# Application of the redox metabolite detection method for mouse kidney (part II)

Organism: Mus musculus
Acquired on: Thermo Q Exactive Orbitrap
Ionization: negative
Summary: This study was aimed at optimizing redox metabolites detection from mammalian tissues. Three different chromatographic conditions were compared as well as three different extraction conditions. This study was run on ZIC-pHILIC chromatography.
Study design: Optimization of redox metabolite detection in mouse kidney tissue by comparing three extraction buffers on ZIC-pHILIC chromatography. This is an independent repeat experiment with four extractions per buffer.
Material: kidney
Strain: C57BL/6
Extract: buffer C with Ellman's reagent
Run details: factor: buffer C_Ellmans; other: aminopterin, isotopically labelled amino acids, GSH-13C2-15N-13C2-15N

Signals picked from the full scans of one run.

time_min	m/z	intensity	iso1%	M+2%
2.11	568.363	2.1e5	-	-
2.11	438.299	1.6e5	-	-
2.11	855.596	1.2e5	-	-
2.11	214.145	1.2e5	-	-
2.11	518.325	1.2e5	-	-
2.11	386.213	1.0e5	-	-
2.11	302.933	9.7e4	-	-
2.11	447.192	9.4e4	-	-
2.13	461.267	1.3e5	-	-
2.14	243.992	1.0e6	8	-
2.14	433.236	9.2e5	-	-
2.14	460.328	6.9e5	-	-
2.14	570.343	4.7e5	35	-
2.14	282.044	4.5e5	21	-
2.14	342.229	3.5e5	22	-
2.14	463.283	3.4e5	-	-
2.14	210.114	2.7e5	-	-
2.14	343.192	2.7e5	29	-
2.14	419.048	2.6e5	-	-
2.14	196.025	2.4e5	-	-
2.14	578.310	2.4e5	49	-
2.14	212.129	2.3e5	-	-
2.14	458.313	2.3e5	-	-
2.14	395.257	2.1e5	39	-
2.14	180.019	1.7e5	-	-
2.14	555.315	1.6e5	-	-
2.14	166.040	1.3e5	-	-
2.14	816.545	1.3e5	-	-
2.14	228.014	1.3e5	-	-
2.14	350.071	1.3e5	-	-
2.14	116.934	1.3e5	-	-
2.14	879.600	1.2e5	-	-
2.14	463.303	1.2e5	-	-
2.14	181.087	1.2e5	-	-
2.14	221.155	1.2e5	-	-
2.14	344.245	1.0e5	-	-
2.16	431.218	2.3e5	-	-
2.16	200.129	1.3e6	12	-
2.16	540.330	2.3e5	32	-
2.16	459.251	2.3e5	43	-
